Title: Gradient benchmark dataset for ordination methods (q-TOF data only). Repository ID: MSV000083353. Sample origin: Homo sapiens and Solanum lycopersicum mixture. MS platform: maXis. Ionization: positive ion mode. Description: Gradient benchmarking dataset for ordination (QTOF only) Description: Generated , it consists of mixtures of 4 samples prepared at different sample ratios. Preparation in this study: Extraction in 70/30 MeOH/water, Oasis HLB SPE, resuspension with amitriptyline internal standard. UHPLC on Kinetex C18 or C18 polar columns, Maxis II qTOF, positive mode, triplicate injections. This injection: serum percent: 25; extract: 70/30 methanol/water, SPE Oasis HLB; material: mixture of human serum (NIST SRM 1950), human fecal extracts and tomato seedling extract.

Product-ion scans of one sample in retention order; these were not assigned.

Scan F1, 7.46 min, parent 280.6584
peak 184.0721 999; peak 216.9772 562; peak 190.9608 405; peak 112.9900 267; peak 172.9514 265; peak 104.1056 237; peak 198.9676 185; peak 228.9766 171; peak 162.9464 156; peak 131.0011 131; peak 180.9553 106; peak 154.9405 104; peak 149.0085 104; peak 192.9547 96; peak 136.9276 95; peak 86.0952 78; peak 185.0764 74; peak 210.9647 72; peak 124.9992 65; peak 234.9869 60; peak 258.0445 53; peak 254.9723 53

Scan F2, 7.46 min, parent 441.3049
peak 266.2858 999; peak 165.0920 740; peak 267.2849 714; peak 189.1609 604; peak 423.2862 448; peak 163.1092 402; peak 203.1085 398; peak 143.0609 369; peak 107.0833 365; peak 200.1543 365; peak 175.1471 352; peak 184.1245 349; peak 217.1199 345; peak 189.0921 342; peak 138.0867 335; peak 423.3618 295; peak 159.1176 289; peak 109.0994 286; peak 177.1327 282; peak 189.1330 282; peak 135.1100 279; peak 201.1694 279

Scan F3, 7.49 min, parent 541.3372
peak 485.2601 999; peak 104.1059 418; peak 339.2893 230; peak 146.9803 195; peak 184.0739 185; peak 504.3571 78; peak 240.1039 65; peak 107.0842 64; peak 216.9754 64; peak 486.2721 61; peak 293.2069 53; peak 475.1877 47; peak 311.2948 46; peak 144.0857 45; peak 334.9594 43; peak 209.0781 41; peak 249.1215 41; peak 431.2424 41; peak 338.2385 40; peak 85.0641 39; peak 503.3040 36; peak 290.1182 35

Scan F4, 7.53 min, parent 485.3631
peak 485.3586 999; peak 321.2744 107; peak 187.0348 91; peak 107.0854 51; peak 184.0686 42; peak 215.1782 35; peak 145.1004 33; peak 483.3479 31; peak 105.0682 30; peak 188.0412 28; peak 147.1144 28; peak 159.1154 28; peak 124.9999 27; peak 192.1027 27; peak 157.0993 26; peak 228.9780 26; peak 170.0634 23; peak 482.3725 23; peak 110.0587 22; peak 104.1074 22; peak 215.1473 22; peak 98.9816 21

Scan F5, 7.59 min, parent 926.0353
peak 484.2198 999; peak 371.1377 754; peak 597.3058 416; peak 456.2283 310; peak 668.3345 304; peak 274.0854 300; peak 171.1113 290; peak 598.3071 246; peak 343.1432 222; peak 359.2258 207; peak 485.2207 200; peak 739.3829 196; peak 372.1387 149; peak 143.1172 144; peak 491.2667 127; peak 183.1462 122; peak 810.4063 108; peak 203.1415 104; peak 228.1309 98; peak 495.2906 98; peak 669.3461 91; peak 486.2204 89

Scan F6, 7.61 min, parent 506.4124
peak 104.1054 999; peak 132.0999 257; peak 105.1086 81

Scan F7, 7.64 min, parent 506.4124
peak 104.1054 999; peak 132.1003 291; peak 105.1081 54

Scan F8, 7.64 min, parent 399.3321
peak 137.0585 999; peak 177.0907 873; peak 399.3353 576; peak 191.1049 430; peak 133.9731 238; peak 163.0745 183; peak 373.9605 126; peak 138.0627 106; peak 115.9662 96; peak 109.1010 95; peak 151.0665 92; peak 148.9594 90; peak 290.9453 89; peak 149.9786 88; peak 339.2210 87; peak 395.9681 79; peak 203.1069 74; peak 243.9373 70; peak 117.9554 69; peak 379.3148 67; peak 121.0664 66; peak 145.1035 66

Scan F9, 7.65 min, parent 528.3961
peak 469.3105 999; peak 470.3168 224; peak 471.3116 115; peak 184.0689 105; peak 105.1098 81; peak 425.2785 76; peak 327.2289 75; peak 215.0379 70; peak 197.1239 67; peak 104.1072 65; peak 323.1687 60; peak 327.2849 58; peak 129.0480 56; peak 123.0809 54; peak 142.9366 52; peak 525.3179 52; peak 277.1811 50

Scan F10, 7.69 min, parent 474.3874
peak 104.1054 999; peak 189.1634 378; peak 205.1582 329; peak 132.1012 271; peak 203.1788 224; peak 177.1644 187; peak 119.0832 147; peak 165.0919 113; peak 149.0947 107; peak 163.1474 75; peak 133.1028 70; peak 185.1365 64; peak 192.1786 64; peak 175.1443 63; peak 187.1514 63; peak 107.0851 62; peak 145.0888 60; peak 177.0870 60; peak 206.1644 60; peak 201.1661 59; peak 371.3380 58; peak 203.1491 54

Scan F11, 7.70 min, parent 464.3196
peak 292.2975 999; peak 310.3083 467; peak 293.2994 221; peak 189.1266 191; peak 136.0723 183; peak 191.1069 125; peak 151.0755 117; peak 149.0950 110; peak 446.3089 67; peak 311.3144 66; peak 327.2853 66; peak 165.0532 66; peak 109.0995 64; peak 137.0969 63; peak 236.1248 60; peak 155.0078 54; peak 190.9606 46; peak 283.2725 46; peak 182.0829 44; peak 190.0941 40; peak 137.1303 38; peak 189.0822 37

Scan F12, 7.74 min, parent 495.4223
peak 495.4156 999; peak 184.0720 418; peak 98.9858 88; peak 104.1035 74; peak 155.0084 49; peak 335.2520 48; peak 86.0944 44; peak 478.3382 40; peak 150.1037 40; peak 183.8381 38; peak 109.1054 37; peak 369.1612 37; peak 204.9834 36; peak 397.9702 36

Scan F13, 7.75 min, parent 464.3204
peak 292.2988 999; peak 310.3098 277; peak 293.3038 209; peak 155.0093 61; peak 390.2774 59; peak 311.3120 53; peak 446.2983 33

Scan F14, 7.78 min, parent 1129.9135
peak 359.2930 999; peak 360.2955 273; peak 341.2824 261; peak 323.2730 175; peak 249.1855 64; peak 195.1358 63; peak 223.1686 58; peak 149.1315 56; peak 342.2867 53; peak 377.3056 53; peak 177.1625 49; peak 324.2774 49; peak 163.1471 45; peak 209.1534 44; peak 263.1997 42; peak 135.1152 39; peak 361.3015 38; peak 245.2227 37; peak 191.1763 36; peak 235.1704 35

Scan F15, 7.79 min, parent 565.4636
peak 359.2946 999; peak 323.2721 463; peak 341.2831 426; peak 195.1381 417; peak 149.1310 315; peak 360.2977 254; peak 263.1993 245; peak 135.1151 236; peak 249.1840 225; peak 163.1478 197; peak 189.1609 185; peak 205.1575 152; peak 151.1103 151; peak 121.0981 147; peak 245.2263 140; peak 177.1631 139; peak 95.0829 137; peak 324.2747 122; peak 203.1794 121; peak 181.1220 115; peak 219.1739 98; peak 191.1785 95

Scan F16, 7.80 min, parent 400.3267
peak 135.1163 999; peak 149.1319 740; peak 121.1001 723; peak 323.2698 566; peak 163.1485 513; peak 109.1000 510; peak 359.2961 420; peak 161.1315 414; peak 187.1456 373; peak 107.0835 319; peak 147.1156 316; peak 133.0996 308; peak 95.0841 288; peak 159.1176 279; peak 189.1618 275; peak 229.1937 252; peak 195.1362 250; peak 119.0846 250; peak 213.1631 214; peak 177.1650 213; peak 181.1220 211; peak 175.1475 209

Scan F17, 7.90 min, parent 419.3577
peak 383.3282 999; peak 201.1606 634; peak 255.2089 522; peak 365.3181 485; peak 253.1937 454; peak 159.1137 447; peak 241.1936 440; peak 147.1157 422; peak 161.1316 396; peak 109.0970 360; peak 149.1319 352; peak 119.0822 321; peak 133.0979 310; peak 187.1454 298; peak 110.0690 286; peak 173.1322 283; peak 227.1735 278; peak 145.0986 266; peak 121.0983 261; peak 215.1789 253; peak 231.1724 253; peak 213.1657 246

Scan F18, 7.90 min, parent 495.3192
peak 155.0095 999; peak 98.9821 337; peak 184.0738 116; peak 165.0908 110; peak 229.0461 102; peak 173.0181 56; peak 156.0178 55; peak 353.3052 48; peak 104.1032 33; peak 95.0850 32

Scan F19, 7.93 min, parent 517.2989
peak 251.0285 999; peak 195.0013 902; peak 176.9914 779; peak 517.2917 622; peak 515.3190 198; peak 425.2415 162; peak 443.2539 100; peak 471.2785 90; peak 252.0307 66; peak 265.0013 63; peak 492.2685 57; peak 159.1101 56; peak 177.9946 54; peak 182.9877 54; peak 158.9808 53; peak 161.1271 53; peak 321.2688 52; peak 307.1647 52; peak 103.0364 51; peak 158.0466 50; peak 172.1155 49

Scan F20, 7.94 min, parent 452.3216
peak 280.2979 999; peak 281.3026 257; peak 298.3091 205; peak 177.0914 102; peak 137.0567 94; peak 434.2908 66; peak 191.1056 49; peak 378.2721 47; peak 299.3173 34; peak 147.1143 33; peak 282.2990 33; peak 177.0673 30

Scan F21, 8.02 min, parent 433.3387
peak 273.2202 999; peak 161.1318 652; peak 255.2097 493; peak 274.2231 233; peak 147.1150 104; peak 256.2118 100; peak 162.1332 98; peak 415.3202 92; peak 159.1167 70; peak 163.1095 59; peak 121.0998 56; peak 173.1294 53; peak 107.0870 40; peak 357.2724 40; peak 177.0901 37; peak 187.1488 36; peak 271.2059 36; peak 135.0777 33; peak 145.1017 33

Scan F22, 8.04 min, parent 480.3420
peak 275.1527 999; peak 293.1612 199; peak 276.1541 120; peak 165.0892 109; peak 257.1412 106; peak 239.1278 60; peak 149.0946 44; peak 191.1055 44; peak 277.1518 31; peak 295.1605 30

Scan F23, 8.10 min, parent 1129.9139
peak 359.2935 999; peak 360.2967 248; peak 341.2833 142; peak 323.2726 46; peak 342.2867 35; peak 195.1373 32; peak 361.3001 31

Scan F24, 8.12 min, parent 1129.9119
peak 359.2936 999; peak 360.2966 263; peak 341.2828 149; peak 323.2723 52; peak 195.1371 38; peak 342.2863 37; peak 263.2002 31

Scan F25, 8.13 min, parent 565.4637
peak 359.2934 999; peak 149.1316 346; peak 195.1371 297; peak 360.2971 295; peak 163.1473 282; peak 135.1153 252; peak 323.2737 235; peak 249.1829 201; peak 341.2823 175; peak 263.1992 159; peak 177.1624 144; peak 209.1529 135; peak 121.1000 108; peak 245.2261 92; peak 189.1621 90; peak 217.1959 87; peak 95.0843 85; peak 109.0990 81; peak 235.1681 80; peak 177.1281 77; peak 203.1800 74; peak 175.1475 74

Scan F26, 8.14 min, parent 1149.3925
peak 359.2933 999; peak 399.2863 880; peak 755.5262 339; peak 360.2983 258; peak 773.5371 208; peak 756.5298 184; peak 400.2900 172; peak 357.2773 99; peak 774.5413 96; peak 341.2840 91; peak 757.5320 62; peak 791.5439 59; peak 249.1859 51; peak 195.1383 48; peak 263.2010 44; peak 557.9144 43; peak 1113.8022 43; peak 361.2993 39; peak 177.1628 39; peak 149.1320 37; peak 1114.8140 37; peak 737.0484 36

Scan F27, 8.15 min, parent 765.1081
peak 399.2862 999; peak 359.2928 709; peak 400.2898 257; peak 360.2975 192; peak 381.2779 164; peak 341.2809 105; peak 149.1319 70; peak 163.1484 67; peak 323.2681 65; peak 209.1542 62; peak 135.1153 54; peak 263.1953 49; peak 177.1646 48; peak 231.2069 47; peak 245.2229 47; peak 121.1003 41; peak 235.1705 40; peak 191.1778 39; peak 195.1410 39; peak 205.1566 33; peak 181.1201 32; peak 203.1790 31

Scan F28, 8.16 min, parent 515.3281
peak 415.2121 999; peak 469.2334 964; peak 513.3536 873; peak 413.1970 843; peak 341.1708 812; peak 194.9941 790; peak 431.2227 743; peak 109.1013 703; peak 433.2276 682; peak 377.1972 656; peak 471.2443 643; peak 429.1984 590; peak 475.2850 569; peak 469.2714 565; peak 353.3016 525; peak 467.2375 504; peak 417.2129 500; peak 325.1426 495; peak 361.1882 452; peak 189.0089 443; peak 205.0130 443; peak 251.0264 434

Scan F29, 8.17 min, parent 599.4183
peak 221.1542 999; peak 165.0900 746; peak 247.1690 240; peak 203.1415 226; peak 222.1572 165; peak 161.0958 137; peak 166.0968 130; peak 211.1483 130; peak 171.1178 118; peak 427.2855 117; peak 299.2033 115; peak 147.0794 97; peak 512.2092 93; peak 183.1129 91; peak 151.0731 86; peak 157.1008 85; peak 195.1184 83; peak 287.2000 83; peak 391.2650 83; peak 147.1177 79; peak 125.0603 75; peak 365.2521 73

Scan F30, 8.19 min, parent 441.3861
peak 175.1175 999; peak 158.0928 511; peak 382.3302 451; peak 112.0855 316; peak 116.0711 295; peak 163.1495 239; peak 165.0897 207; peak 205.1224 180; peak 147.1160 176; peak 176.1190 159; peak 149.0925 153; peak 145.1004 138; peak 173.1033 138; peak 95.0824 136; peak 133.0990 135; peak 121.1009 133; peak 284.2956 123; peak 380.3677 123; peak 177.1705 115; peak 380.3204 110; peak 160.1186 106; peak 424.3435 98

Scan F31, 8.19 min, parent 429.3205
peak 429.3153 999; peak 151.0755 350; peak 149.0934 345; peak 147.1151 290; peak 269.1890 278; peak 161.1301 267; peak 287.2031 264; peak 251.1785 223; peak 115.0352 216; peak 289.2155 208; peak 411.2897 199; peak 211.1470 186; peak 187.1498 163; peak 145.0994 144; peak 267.1753 130; peak 395.2923 125; peak 175.1110 125; peak 299.2375 111; peak 215.1433 108; peak 173.1292 108; peak 213.1673 108; peak 159.1149 95

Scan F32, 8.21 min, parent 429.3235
peak 149.0946 999; peak 289.2169 604; peak 115.0356 560; peak 269.1889 482; peak 151.0751 453; peak 161.1311 440; peak 287.2029 440; peak 411.2843 309; peak 251.1798 308; peak 133.1002 281; peak 393.2819 268; peak 267.1757 264; peak 147.1171 251; peak 145.0999 247; peak 185.1291 239; peak 121.1003 211; peak 175.1099 199; peak 159.1161 195; peak 159.0824 187; peak 109.1004 185; peak 229.1600 183; peak 173.1297 181

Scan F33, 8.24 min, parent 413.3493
peak 151.0750 999; peak 191.1051 321; peak 135.0798 128; peak 152.0766 125; peak 177.0858 92; peak 149.0966 68; peak 123.0822 63; peak 411.3622 60; peak 213.1596 56; peak 175.0777 56; peak 205.1228 56; peak 161.1317 51; peak 215.1705 50; peak 109.1013 49; peak 203.0260 45; peak 107.0854 44; peak 148.9805 40; peak 199.0056 38; peak 109.0607 36; peak 215.0379 36; peak 105.0610 36; peak 170.1081 36

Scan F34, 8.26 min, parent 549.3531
peak 257.1639 999; peak 180.1019 165; peak 258.1679 161; peak 422.2455 57; peak 146.9793 49; peak 229.1689 39; peak 181.1031 31

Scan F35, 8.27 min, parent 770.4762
peak 145.0605 999; peak 623.4038 938; peak 520.3823 549; peak 445.3627 399; peak 624.4083 343; peak 471.3407 323; peak 155.0692 301; peak 193.0656 274; peak 503.3467 272; peak 336.2513 254; peak 677.4032 238; peak 752.4587 225; peak 385.3501 223; peak 480.3724 208; peak 213.1272 206; peak 504.3599 200; peak 177.0350 198; peak 752.4253 198; peak 521.3835 196; peak 354.2050 183; peak 274.1088 181; peak 461.3518 172

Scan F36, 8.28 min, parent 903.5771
peak 471.3402 999; peak 501.3546 626; peak 622.0282 556; peak 485.3461 550; peak 361.1429 531; peak 197.1369 500; peak 482.3368 487; peak 816.8552 487

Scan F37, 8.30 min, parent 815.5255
peak 552.5292 999; peak 471.3393 877; peak 553.5316 666; peak 199.0923 583; peak 515.2986 548; peak 185.0775 529; peak 95.0515 485; peak 516.3126 475; peak 534.5327 436; peak 491.3127 431; peak 368.1812 416; peak 337.1022 412; peak 247.2057 402; peak 104.1052 392; peak 597.4153 377

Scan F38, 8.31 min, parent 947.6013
peak 499.3375 999; peak 497.3280 919; peak 471.3410 814; peak 498.3178 498; peak 501.3578 327; peak 310.3154 284; peak 155.0697 273; peak 498.3644 226; peak 249.1968 223; peak 387.0788 198; peak 499.2943 188; peak 435.3662 181; peak 515.2994 181

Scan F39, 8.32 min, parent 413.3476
peak 151.0738 999; peak 191.1062 417; peak 205.1210 163; peak 177.0902 102; peak 152.0772 83; peak 192.1121 61; peak 147.1140 53; peak 109.1003 52; peak 165.0911 47; peak 123.0792 42; peak 130.0868 32

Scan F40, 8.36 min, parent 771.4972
peak 771.4860 999; peak 397.2714 164; peak 415.2815 163; peak 398.2731 84; peak 416.2879 42; peak 375.2923 23; peak 357.2226 19; peak 521.4001 19; peak 335.1856 18; peak 438.2956 18; peak 471.3396 17; peak 165.0924 17; peak 335.1534 17; peak 768.4924 16; peak 473.3020 15; peak 390.1066 15; peak 608.4182 15; peak 357.1922 14; peak 589.4091 14; peak 607.4138 13; peak 361.1710 13; peak 513.3234 13

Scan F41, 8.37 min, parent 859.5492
peak 433.3389 999; peak 155.0679 500; peak 521.2761 474

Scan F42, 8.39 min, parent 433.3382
peak 255.2103 999; peak 273.2209 745; peak 256.2137 226; peak 161.1322 168; peak 274.2245 138; peak 147.1155 111; peak 415.3193 100; peak 173.1317 90; peak 159.1159 59; peak 145.0994 50; peak 357.2777 47; peak 135.1144 34; peak 133.0984 32; peak 187.1466 30

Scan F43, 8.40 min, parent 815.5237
peak 397.2712 999; peak 357.2762 669; peak 553.5356 585; peak 552.5346 545; peak 441.3281 384; peak 398.2792 361; peak 339.2651 328; peak 443.3514 318; peak 381.2025 311; peak 380.2125 302; peak 439.3143 302

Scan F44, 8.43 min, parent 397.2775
peak 135.1157 999; peak 350.3423 764; peak 163.1556 744; peak 155.0695 698; peak 159.1108 698; peak 93.0646 659; peak 357.2702 640; peak 137.1004 555; peak 161.1300 548; peak 271.9332 522; peak 91.0520 516; peak 168.9752 516

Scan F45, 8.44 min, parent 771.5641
peak 397.2712 999; peak 398.2736 240

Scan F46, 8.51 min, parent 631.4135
peak 291.2307 999; peak 103.0376 993; peak 247.2086 717; peak 147.0779 431; peak 165.0881 275; peak 569.3462 272; peak 135.0796 266; peak 207.1244 251; peak 87.0405 228; peak 121.0844 186; peak 104.1046 182; peak 191.1051 179; peak 309.0693 171; peak 331.2242 170; peak 111.0803 165; peak 103.0759 160; peak 292.2302 160; peak 629.3067 154; peak 323.1657 150; peak 613.5067 148; peak 219.1275 142; peak 163.1108 141

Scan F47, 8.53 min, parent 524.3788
peak 184.0725 999; peak 104.1057 166; peak 185.0760 52; peak 124.9986 48; peak 506.3598 35; peak 341.3040 33

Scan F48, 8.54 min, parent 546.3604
peak 487.2782 999; peak 104.1054 500; peak 488.2817 275; peak 146.9809 208; peak 341.3051 197; peak 546.3523 95; peak 342.3110 65; peak 216.9783 56; peak 489.2780 42; peak 86.0965 36; peak 184.0699 32

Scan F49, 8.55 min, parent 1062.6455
peak 1062.6310 999; peak 524.3724 57; peak 104.1028 45; peak 546.3532 34; peak 525.3744 22; peak 644.0183 17; peak 184.0689 16; peak 639.4858 16; peak 155.0702 15; peak 640.4922 14; peak 506.3528 11; peak 547.3380 10; peak 547.3700 10; peak 173.0835 9; peak 487.2837 9; peak 1034.6244 8; peak 205.1072 8

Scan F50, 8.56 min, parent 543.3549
peak 487.2781 999; peak 104.1047 399; peak 341.3030 238; peak 541.3399 185; peak 146.9819 163; peak 95.0862 71; peak 184.0698 68; peak 187.0751 62; peak 443.2660 56; peak 103.0373 56; peak 86.0922 53; peak 506.3654 52; peak 109.0979 48; peak 488.2768 47; peak 507.2860 43; peak 167.0397 42; peak 397.1282 42; peak 121.0677 41; peak 228.9700 40; peak 248.9891 40; peak 506.2454 39; peak 335.2611 39

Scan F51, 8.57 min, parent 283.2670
peak 107.0842 999; peak 121.1004 851; peak 95.0841 798; peak 135.1153 725; peak 93.0685 624; peak 109.1004 497; peak 97.0618 490; peak 149.1319 451; peak 97.0992 324; peak 91.0522 294; peak 111.0790 281; peak 139.1111 240; peak 177.1630 219; peak 163.1467 189; peak 191.1786 178; peak 247.2400 173; peak 125.0943 166; peak 123.1160 146; peak 111.1162 135; peak 153.1282 124; peak 81.0697 110; peak 105.0679 108

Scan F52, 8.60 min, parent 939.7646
peak 639.4852 999; peak 357.2308 430; peak 640.4893 385; peak 375.2409 172; peak 339.2199 112; peak 358.2339 82; peak 641.4914 80; peak 376.2441 35

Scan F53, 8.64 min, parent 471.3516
peak 339.2195 999; peak 321.2768 944; peak 357.2269 766; peak 165.0911 356; peak 358.2353 245; peak 163.1486 231; peak 321.2089 231; peak 340.2181 222; peak 322.2780 163; peak 469.3181 155; peak 187.1491 153; peak 375.2442 135; peak 427.3636 121; peak 177.1649 110; peak 149.1304 103; peak 162.1346 87; peak 453.3373 86; peak 184.0325 83; peak 189.0896 83; peak 179.1129 80; peak 281.1539 75; peak 211.9722 75

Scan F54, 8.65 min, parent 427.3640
peak 165.0903 999; peak 205.1219 183; peak 339.2215 101; peak 166.0941 97; peak 137.0959 69; peak 357.2324 58; peak 109.0998 30

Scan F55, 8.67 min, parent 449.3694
peak 151.0746 999; peak 191.1062 338; peak 152.0780 112; peak 205.1237 94; peak 177.0887 73; peak 165.0897 59; peak 192.1091 44; peak 412.3300 33; peak 149.0956 32

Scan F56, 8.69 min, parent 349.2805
peak 179.1423 999; peak 180.1456 146; peak 123.0789 102; peak 109.0633 87; peak 124.0809 50; peak 135.0824 40

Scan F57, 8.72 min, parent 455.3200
peak 455.3187 999; peak 321.2794 836; peak 271.2061 698; peak 109.0996 341; peak 215.1776 341; peak 415.3281 296; peak 253.1898 264; peak 107.0828 252; peak 149.1328 242; peak 231.1767 228; peak 213.1627 213; peak 417.3283 208; peak 155.0640 206; peak 283.2417 206; peak 185.1311 204; peak 187.1461 204; peak 123.1160 202; peak 397.3060 200; peak 156.0909 196; peak 207.0987 196; peak 201.1690 193; peak 161.1317 185

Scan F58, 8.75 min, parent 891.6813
peak 457.3287 999; peak 458.3317 320; peak 456.3218 223; peak 459.3357 42; peak 455.3316 35

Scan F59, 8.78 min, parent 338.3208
peak 268.2999 999; peak 338.3167 479; peak 269.3014 203; peak 268.2581 40; peak 254.2855 30

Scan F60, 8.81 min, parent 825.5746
peak 360.3000 999; peak 525.2977 800; peak 321.2526 762; peak 125.0648 749; peak 189.0866 596; peak 293.2126 596; peak 173.1011 564; peak 455.3327 564; peak 484.3397 557; peak 115.0129 519; peak 529.3456 500

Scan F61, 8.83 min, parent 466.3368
peak 294.3142 999; peak 312.3244 237; peak 295.3190 235; peak 165.0893 93; peak 466.3310 85; peak 392.2906 84; peak 155.0095 61; peak 313.3250 41; peak 448.3166 39

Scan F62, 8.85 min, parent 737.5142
peak 321.2369 999; peak 363.2876 881; peak 437.1819 431; peak 437.2596 333; peak 441.2704 317; peak 595.2368 286; peak 211.0981 278; peak 719.4922 265; peak 257.1890 262; peak 187.0324 246; peak 441.3257 235; peak 337.1992 229

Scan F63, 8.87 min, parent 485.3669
peak 321.2752 999; peak 165.0876 199; peak 322.2768 175; peak 445.2654 172; peak 176.9852 78; peak 483.3244 58; peak 190.9624 39; peak 323.2746 38; peak 319.2559 36; peak 146.1035 33; peak 187.0675 33
